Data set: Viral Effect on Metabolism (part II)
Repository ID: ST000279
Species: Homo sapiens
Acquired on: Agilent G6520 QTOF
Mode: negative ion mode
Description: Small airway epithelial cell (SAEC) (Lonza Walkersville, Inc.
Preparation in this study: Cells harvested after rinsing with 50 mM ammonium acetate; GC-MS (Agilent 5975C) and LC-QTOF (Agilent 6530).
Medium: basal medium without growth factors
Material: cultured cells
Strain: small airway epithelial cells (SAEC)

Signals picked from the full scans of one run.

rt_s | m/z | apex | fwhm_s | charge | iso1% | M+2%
1450 | 474.842 | 4.0e3 | 237 | - | - | -
1453 | 138.939 | 2.8e3 | 500 | - | - | -
1456 | 286.047 | 2.5e3 | 11 | - | - | -
1458 | 336.899 | 1.8e4 | 301 | - | - | -
1459 | 396.865 | 7.1e3 | 265 | - | - | -
1460 | 186.975 | 5.3e3 | 387 | - | - | -
1460 | 208.936 | 3.0e3 | 282 | - | - | -
1462 | 337.898 | 4.8e3 | 284 | - | - | -
1463 | 214.915 | 3.4e3 | 305 | - | - | -
1467 | 156.947 | 8.0e3 | 410 | - | - | -
1467 | 194.941 | 7.2e3 | 405 | - | - | -
1480 | 271.080 | 2.8e3 | 508 | - | - | -
1481 | 232.925 | 3.5e4 | 349 | - | - | -
1485 | 137.937 | 3.1e3 | 340 | - | - | -
1488 | 173.959 | 1.6e4 | 407 | - | - | -
1491 | 310.902 | 9.0e3 | 278 | - | - | -
1493 | 294.890 | 4.1e3 | 253 | - | - | -
1494 | 312.988 | 6.6e3 | 320 | - | - | -
1497 | 210.918 | 4.4e3 | 384 | - | - | -
1497 | 116.963 | 4.0e3 | 411 | - | - | -
1499 | 292.892 | 2.0e4 | 267 | - | - | -
1513 | 249.027 | 3.9e3 | 127 | - | - | -
1514 | 352.858 | 4.5e3 | 238 | 1 | 27 | -
1518 | 233.925 | 5.9e3 | 330 | - | - | -
1518 | 330.998 | 5.1e3 | 271 | - | - | -
1538 | 271.078 | 3.0e3 | 38 | - | - | -
1541 | 192.904 | 3.0e3 | 375 | - | - | -
1543 | 293.892 | 4.4e3 | 274 | - | - | -
1545 | 345.014 | 4.6e3 | 284 | - | - | -
1550 | 370.868 | 5.3e3 | 239 | - | - | -
1564 | 120.036 | 3.0e3 | 140 | - | - | -
1566 | 196.907 | 2.5e3 | 61 | - | - | -
1567 | 982.995 | 1.8e4 | 4 | 1 | 22 | -
1567 | 1176.236 | 4.6e3 | 4 | 1 | 50 | -
1567 | 955.971 | 3.9e3 | 4 | - | - | -
1570 | 263.040 | 2.6e3 | 66 | - | - | -
1572 | 176.934 | 2.5e3 | 7 | - | - | -
1584 | 325.021 | 3.2e3 | 420 | - | - | -
1588 | 172.959 | 1.4e5 | 431 | - | - | -
1591 | 154.948 | 8.6e4 | 440 | - | - | -
1593 | 136.938 | 2.4e4 | 417 | - | - | -
1594 | 155.948 | 9.9e3 | 392 | - | - | -
1594 | 271.079 | 3.5e3 | 18 | - | - | -
1595 | 174.957 | 1.3e4 | 385 | - | - | -
1595 | 254.022 | 2.7e3 | 169 | - | - | -
1601 | 271.032 | 1.0e4 | 316 | - | - | -
1602 | 571.244 | 2.9e3 | 28 | - | - | -
1603 | 477.326 | 2.9e3 | 14 | - | - | -
1603 | 287.222 | 2.7e3 | 13 | - | - | -
1604 | 409.279 | 2.5e3 | 12 | - | - | -
1606 | 755.459 | 4.4e3 | 109 | - | - | -
1606 | 423.279 | 3.8e3 | 54 | - | - | -
1606 | 301.238 | 3.6e3 | 45 | - | - | -
1607 | 417.271 | 3.7e3 | 97 | - | - | -
1607 | 419.274 | 3.6e3 | 23 | - | - | -
1608 | 459.312 | 8.3e3 | 78 | - | - | -
1609 | 276.225 | 7.0e3 | 48 | 1 | 18 | -
1609 | 609.355 | 6.1e3 | 58 | - | - | -
1609 | 475.304 | 4.3e3 | 133 | - | - | -
1609 | 232.181 | 3.5e3 | 45 | - | - | -
1609 | 436.284 | 2.8e3 | 62 | - | - | -
1610 | 607.385 | 9.3e3 | 147 | 1 | 42 | -
1610 | 315.256 | 6.9e3 | 10 | - | - | -
1610 | 448.268 | 4.3e3 | 217 | - | - | -
1610 | 592.334 | 3.6e3 | 73 | - | - | -
1610 | 635.365 | 2.6e3 | 86 | - | - | -
1611 | 449.292 | 1.0e4 | 62 | - | - | -
1611 | 230.990 | 8.6e3 | 65 | - | - | -
1611 | 591.338 | 5.9e3 | 58 | - | - | -
1611 | 450.315 | 5.9e3 | 47 | - | - | -
1611 | 364.240 | 4.0e3 | 53 | - | - | -
1611 | 445.292 | 3.3e3 | 27 | - | - | -
1611 | 415.282 | 2.7e3 | 19 | - | - | -
1612 | 433.298 | 6.1e4 | 51 | 1 | 29 | -
1612 | 275.223 | 4.6e4 | 45 | - | - | -
1612 | 416.271 | 1.1e4 | 116 | - | - | -
1612 | 476.337 | 8.9e3 | 47 | - | - | -
1612 | 318.264 | 7.4e3 | 43 | - | - | -
1612 | 365.229 | 5.5e3 | 57 | - | - | -
1612 | 271.080 | 4.2e3 | 13 | - | - | -
1612 | 477.331 | 4.0e3 | 17 | - | - | -
1612 | 347.213 | 3.9e3 | 77 | - | - | -
1612 | 178.986 | 2.5e3 | 235 | - | - | -
1613 | 407.282 | 3.4e4 | 49 | 1 | 33 | -
1613 | 390.256 | 1.3e4 | 53 | - | - | -
1613 | 435.287 | 9.5e3 | 60 | - | - | -
1613 | 235.184 | 7.6e3 | 31 | - | - | -
1613 | 463.299 | 6.1e3 | 65 | - | - | -
1613 | 287.225 | 4.3e3 | 33 | 1 | 22 | -
1613 | 487.287 | 3.7e3 | 71 | - | - | -
1613 | 625.397 | 3.3e3 | 66 | - | - | -
1613 | 565.326 | 3.3e3 | 65 | - | - | -
1613 | 420.263 | 2.7e3 | 30 | - | - | -
1613 | 451.311 | 2.5e3 | 35 | - | - | -
1614 | 581.370 | 2.0e4 | 68 | 1 | 38 | -
1614 | 280.986 | 1.1e4 | 21 | - | - | -
1614 | 447.277 | 8.1e3 | 80 | - | - | -
1614 | 473.285 | 5.0e3 | 88 | - | - | -
1614 | 120.035 | 3.0e3 | 21 | - | - | -
1614 | 406.249 | 2.8e3 | 91 | - | - | -
1615 | 583.346 | 4.8e3 | 58 | - | - | -
1615 | 600.380 | 3.1e3 | 25 | - | - | -
1615 | 584.337 | 2.6e3 | 49 | - | - | -
1616 | 461.295 | 7.3e3 | 68 | - | - | -
1616 | 307.162 | 5.3e3 | 10 | 1 | 26 | -
1616 | 221.033 | 4.4e3 | 18 | - | - | -
1616 | 489.298 | 3.9e3 | 52 | - | - | -
1616 | 460.309 | 3.3e3 | 44 | - | - | -
1616 | 610.353 | 2.8e3 | 53 | - | - | -
1617 | 330.986 | 1.3e4 | 13 | - | - | -
1617 | 394.977 | 9.3e3 | 10 | - | - | -
1617 | 199.171 | 2.9e3 | 344 | - | - | -
1617 | 490.311 | 2.9e3 | 33 | - | - | -
1618 | 599.380 | 6.7e3 | 61 | - | - | -
1618 | 444.974 | 4.8e3 | 11 | - | - | -
1618 | 446.281 | 2.6e3 | 36 | - | - | -
1619 | 380.978 | 6.0e3 | 12 | - | - | -
1620 | 624.406 | 3.7e3 | 56 | - | - | -
1620 | 575.277 | 3.7e3 | 7 | - | - | -
1620 | 773.470 | 2.8e3 | 43 | 1 | 60 | -
1620 | 309.175 | 2.5e3 | 12 | - | - | -
1620 | 563.355 | 2.5e3 | 63 | - | - | -
1621 | 265.151 | 5.2e5 | 10 | 1 | 13 | 5
1621 | 439.115 | 5.2e3 | 11 | 1 | 35 | 25
1621 | 504.237 | 5.1e3 | 11 | - | - | -
1621 | 344.999 | 3.4e3 | 27 | - | - | -
1621 | 335.191 | 3.3e3 | 10 | - | - | -
1621 | 462.293 | 3.2e3 | 42 | - | - | -
1621 | 594.963 | 3.1e3 | 11 | - | - | -
1621 | 569.219 | 3.1e3 | 10 | - | - | -
1621 | 544.967 | 2.9e3 | 10 | - | - | -
1622 | 555.204 | 5.0e3 | 10 | 1 | 38 | -
1622 | 419.279 | 3.2e3 | 11 | - | - | -
1623 | 304.173 | 4.0e3 | 82 | - | - | -
1623 | 430.975 | 3.1e3 | 17 | - | - | -
1625 | 363.222 | 3.6e3 | 9 | - | - | -
1626 | 227.204 | 1.1e4 | 16 | 1 | 17 | -
1626 | 311.172 | 8.9e3 | 9 | 1 | 25 | 18
1626 | 297.161 | 4.2e3 | 7 | 1 | 26 | -
1626 | 583.236 | 2.8e3 | 5 | - | - | -
1627 | 293.182 | 2.7e5 | 8 | 1 | 15 | 6
1627 | 248.976 | 1.1e5 | 26 | 1 | 4 | -
1627 | 281.251 | 1.2e4 | 19 | 1 | 23 | -
1627 | 467.146 | 3.1e3 | 9 | - | - | -
1627 | 261.130 | 2.8e3 | 160 | - | - | -
1627 | 532.272 | 2.8e3 | 8 | - | - | -
1627 | 392.246 | 2.5e3 | 20 | - | - | -
1627 | 351.224 | 2.5e3 | 13 | - | - | -
1628 | 241.220 | 7.0e3 | 16 | 1 | 19 | -
1628 | 391.252 | 5.8e3 | 50 | - | - | -
1628 | 414.255 | 5.1e3 | 155 | - | - | -
1629 | 325.187 | 1.1e4 | 8 | 1 | 23 | -
1630 | 321.213 | 7.1e4 | 7 | 1 | 18 | 7
1630 | 269.251 | 5.4e3 | 11 | - | - | -
1630 | 339.203 | 4.3e3 | 11 | - | - | -
1631 | 283.267 | 5.3e4 | 12 | 1 | 20 | 3
1631 | 445.287 | 2.6e3 | 28 | - | - | -
1632 | 196.996 | 5.5e3 | 748 | - | - | -
1634 | 477.322 | 2.7e3 | 29 | - | - | -
1635 | 418.254 | 3.3e3 | 209 | - | - | -
1636 | 286.050 | 3.8e3 | 346 | - | - | -
1636 | 286.104 | 2.7e3 | 10 | - | - | -
1637 | 383.122 | 2.6e3 | 303 | 1 | 32 | -
1639 | 262.077 | 3.2e3 | 246 | - | - | -
1643 | 404.234 | 2.7e3 | 145 | - | - | -
1643 | 225.079 | 2.5e3 | 30 | - | - | -
1645 | 254.024 | 3.2e3 | 243 | - | - | -
1648 | 334.146 | 2.8e3 | 222 | - | - | -
1652 | 369.104 | 2.9e3 | 264 | 1 | 30 | -
1654 | 249.026 | 6.2e3 | 6 | - | - | -
1655 | 489.293 | 2.5e3 | 6 | - | - | -
1657 | 225.078 | 3.2e3 | 24 | - | - | -
1658 | 345.005 | 3.1e3 | 23 | - | - | -
1659 | 171.104 | 3.1e3 | 181 | - | - | -
1660 | 291.104 | 3.7e3 | 272 | - | - | -
1663 | 609.360 | 2.8e3 | 141 | - | - | -
1668 | 489.301 | 2.6e3 | 73 | - | - | -
1670 | 132.999 | 3.5e3 | 206 | - | - | -
1677 | 120.033 | 2.9e3 | 27 | - | - | -
1678 | 361.192 | 2.5e3 | 221 | - | - | -
1683 | 473.286 | 2.8e3 | 183 | - | - | -
1692 | 476.325 | 2.5e3 | 9 | - | - | -
1705 | 262.078 | 3.1e3 | 7 | - | - | -
1723 | 180.995 | 3.4e3 | 218 | - | - | -
1723 | 463.292 | 2.5e3 | 52 | - | - | -
1727 | 345.089 | 2.6e3 | 58 | - | - | -
1730 | 345.006 | 2.7e3 | 6 | - | - | -
1758 | 345.003 | 3.0e3 | 16 | - | - | -
1768 | 344.999 | 2.6e3 | 127 | - | - | -
1769 | 459.309 | 2.7e3 | 164 | - | - | -
1778 | 327.017 | 2.6e3 | 147 | - | - | -
1797 | 330.988 | 5.5e3 | 253 | - | - | -
1802 | 345.089 | 2.4e3 | 176 | - | - | -
1825 | 1040.038 | 1.5e4 | 4 | 1 | 28 | -
1825 | 1176.236 | 1.3e4 | 4 | 1 | 37 | -
1825 | 983.996 | 1.1e4 | 4 | 1 | 19 | -
1825 | 955.971 | 9.6e3 | 4 | 1 | 21 | 35
1825 | 120.036 | 4.5e3 | 175 | - | - | -
1833 | 461.291 | 2.7e3 | 282 | - | - | -
1838 | 352.038 | 2.5e3 | 403 | - | - | -
1845 | 196.996 | 3.3e3 | 218 | - | - | -
1846 | 249.029 | 7.9e3 | 7 | - | - | -
1883 | 263.044 | 3.2e3 | 146 | - | - | -
1885 | 327.016 | 2.8e3 | 198 | - | - | -
1898 | 263.042 | 3.3e3 | 11 | - | - | -
1914 | 307.014 | 2.7e3 | 101 | - | - | -
1920 | 262.075 | 2.8e3 | 214 | - | - | -
1922 | 249.027 | 8.5e3 | 120 | - | - | -
1930 | 230.992 | 3.5e3 | 93 | - | - | -
1947 | 263.043 | 3.3e3 | 119 | - | - | -
1956 | 230.990 | 3.5e3 | 16 | - | - | -
1965 | 120.035 | 3.6e3 | 16 | - | - | -
1971 | 249.029 | 8.7e3 | 8 | - | - | -
1988 | 230.993 | 3.3e3 | 35 | - | - | -
2002 | 327.016 | 2.4e3 | 100 | - | - | -
2011 | 263.045 | 2.9e3 | 10 | - | - | -
2019 | 230.992 | 3.6e3 | 49 | - | - | -
2040 | 230.994 | 3.2e3 | 9 | - | - | -
2062 | 263.043 | 3.5e3 | 60 | - | - | -
